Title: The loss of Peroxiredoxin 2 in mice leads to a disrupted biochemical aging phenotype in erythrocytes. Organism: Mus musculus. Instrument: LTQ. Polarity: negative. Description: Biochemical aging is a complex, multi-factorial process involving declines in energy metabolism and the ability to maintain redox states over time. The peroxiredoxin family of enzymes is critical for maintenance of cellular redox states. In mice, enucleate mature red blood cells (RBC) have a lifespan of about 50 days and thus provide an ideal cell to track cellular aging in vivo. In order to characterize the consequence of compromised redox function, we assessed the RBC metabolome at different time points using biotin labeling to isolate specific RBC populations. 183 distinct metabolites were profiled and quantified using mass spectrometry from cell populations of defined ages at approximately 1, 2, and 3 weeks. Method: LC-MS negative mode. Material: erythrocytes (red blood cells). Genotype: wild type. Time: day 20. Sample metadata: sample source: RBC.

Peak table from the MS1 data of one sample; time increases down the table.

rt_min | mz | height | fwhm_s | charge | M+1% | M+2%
5.34 | 117.1 | 1.1e4 | 3 | - | - | -
5.34 | 382.0 | 1.1e4 | 4 | - | - | -
5.34 | 377.4 | 9.6e3 | 2 | - | - | -
5.34 | 272.3 | 9.2e3 | 3 | - | - | -
5.34 | 538.0 | 8.7e3 | 2 | - | - | -
5.34 | 817.7 | 8.7e3 | 2 | - | - | -
5.34 | 466.2 | 8.4e3 | 3 | - | - | -
5.34 | 116.2 | 8.3e3 | 3 | - | - | -
5.34 | 132.2 | 8.3e3 | 10 | - | - | -
5.34 | 678.0 | 8.1e3 | 2 | - | - | -
5.34 | 201.2 | 8.0e3 | 2 | - | - | -
5.34 | 822.6 | 7.3e3 | 6 | - | - | -
5.34 | 476.3 | 7.2e3 | 4 | - | - | -
5.34 | 270.3 | 6.5e3 | 3 | - | - | -
5.34 | 513.9 | 6.1e3 | 2 | - | - | -
5.34 | 563.2 | 5.7e3 | 2 | - | - | -
5.34 | 687.3 | 4.9e3 | 2 | - | - | -
5.34 | 854.3 | 4.5e3 | 3 | - | - | -
5.34 | 142.1 | 4.3e3 | 4 | - | - | -
5.34 | 380.4 | 4.3e3 | 5 | - | - | -
5.34 | 871.4 | 4.1e3 | 2 | - | - | -
5.35 | 503.6 | 9.6e3 | 2 | - | - | -
5.35 | 368.4 | 8.7e3 | 2 | - | - | -
5.35 | 751.6 | 7.6e3 | 2 | - | - | -
5.35 | 366.0 | 7.4e3 | 3 | - | - | -
5.35 | 247.1 | 7.2e3 | 3 | - | - | -
5.35 | 479.4 | 6.9e3 | 5 | - | - | -
5.35 | 931.9 | 6.8e3 | 2 | - | - | -
5.35 | 208.2 | 6.4e3 | 9 | - | - | -
5.35 | 460.1 | 5.8e3 | 3 | - | - | -
5.35 | 379.3 | 5.6e3 | 3 | - | - | -
5.35 | 666.0 | 5.4e3 | 3 | - | - | -
5.35 | 490.9 | 4.2e3 | 2 | - | - | -
5.35 | 651.2 | 2.4e3 | 3 | - | - | -
5.36 | 681.3 | 1.1e4 | 2 | - | - | -
5.36 | 367.2 | 1.0e4 | 3 | - | - | -
5.36 | 209.2 | 8.7e3 | 4 | - | - | -
5.36 | 160.3 | 8.6e3 | 4 | - | - | -
5.36 | 809.6 | 7.6e3 | 6 | - | - | -
5.36 | 466.9 | 7.1e3 | 4 | - | - | -
5.36 | 525.6 | 4.3e3 | 3 | - | - | -
5.36 | 455.2 | 1.3e4 | 6 | - | - | -
5.36 | 219.1 | 9.5e3 | 3 | - | - | -
5.36 | 690.2 | 8.3e3 | 3 | - | - | -
5.36 | 527.0 | 7.2e3 | 3 | - | - | -
5.36 | 515.8 | 6.1e3 | 3 | - | - | -
5.36 | 529.1 | 6.1e3 | 2 | 1 | 53 | -
5.36 | 652.9 | 5.8e3 | 3 | - | - | -
5.36 | 606.5 | 4.5e3 | 5 | - | - | -
5.36 | 118.3 | 3.9e3 | 5 | - | - | -
5.36 | 586.4 | 3.7e3 | 6 | - | - | -
5.36 | 630.2 | 2.7e3 | 3 | - | - | -
5.37 | 554.5 | 8.0e3 | 12 | - | - | -
5.37 | 369.4 | 6.9e3 | 6 | - | - | -
5.37 | 598.1 | 6.2e3 | 7 | - | - | -
5.37 | 268.3 | 4.5e3 | 2 | - | - | -
5.37 | 845.9 | 4.0e3 | 2 | - | - | -
5.37 | 361.3 | 8.0e3 | 6 | - | - | -
5.37 | 532.7 | 4.9e3 | 9 | - | - | -
5.37 | 539.5 | 4.0e3 | 5 | - | - | -
5.37 | 522.2 | 3.4e3 | 2 | - | - | -
5.38 | 323.3 | 1.1e4 | 6 | - | - | -
5.38 | 474.7 | 1.1e4 | 4 | - | - | -
5.38 | 265.3 | 1.0e4 | 4 | - | - | -
5.38 | 392.5 | 9.8e3 | 3 | - | - | -
5.38 | 144.3 | 6.6e3 | 6 | - | - | -
5.38 | 470.8 | 5.1e3 | 3 | - | - | -
5.38 | 623.7 | 4.8e3 | 4 | - | - | -
5.38 | 322.5 | 3.3e3 | 2 | - | - | -
5.38 | 671.4 | 3.3e3 | 2 | - | - | -
5.39 | 417.3 | 8.9e3 | 4 | - | - | -
5.39 | 789.6 | 8.1e3 | 3 | - | - | -
5.39 | 225.3 | 7.7e3 | 3 | - | - | -
5.39 | 458.4 | 7.6e3 | 5 | - | - | -
5.39 | 146.2 | 7.5e3 | 5 | - | - | -
5.39 | 335.3 | 6.6e3 | 5 | - | - | -
5.39 | 634.6 | 6.0e3 | 2 | - | - | -
5.39 | 669.1 | 4.7e3 | 2 | - | - | -
5.39 | 632.3 | 4.7e3 | 2 | - | - | -
5.39 | 596.3 | 4.5e3 | 4 | - | - | -
5.39 | 384.4 | 4.4e3 | 7 | - | - | -
5.39 | 595.3 | 4.1e3 | 4 | - | - | -
5.39 | 382.4 | 3.2e3 | 2 | - | - | -
5.39 | 262.3 | 2.8e3 | 3 | - | - | -
5.39 | 527.4 | 1.1e4 | 4 | - | - | -
5.39 | 519.6 | 8.3e3 | 4 | - | - | -
5.39 | 456.6 | 7.9e3 | 4 | - | - | -
5.39 | 624.6 | 7.4e3 | 3 | - | - | -
5.39 | 296.3 | 7.0e3 | 3 | - | - | -
5.39 | 691.8 | 6.0e3 | 3 | - | - | -
5.39 | 638.2 | 5.9e3 | 2 | - | - | -
5.39 | 695.2 | 5.9e3 | 3 | - | - | -
5.39 | 434.4 | 4.8e3 | 7 | - | - | -
5.39 | 552.4 | 4.3e3 | 7 | - | - | -
5.39 | 795.2 | 3.3e3 | 6 | - | - | -
5.40 | 619.5 | 1.2e4 | 2 | - | - | -
5.40 | 520.3 | 9.8e3 | 4 | - | - | -
5.40 | 369.0 | 9.5e3 | 2 | - | - | -
5.40 | 393.0 | 8.0e3 | 6 | - | - | -
5.40 | 836.5 | 7.2e3 | 5 | - | - | -
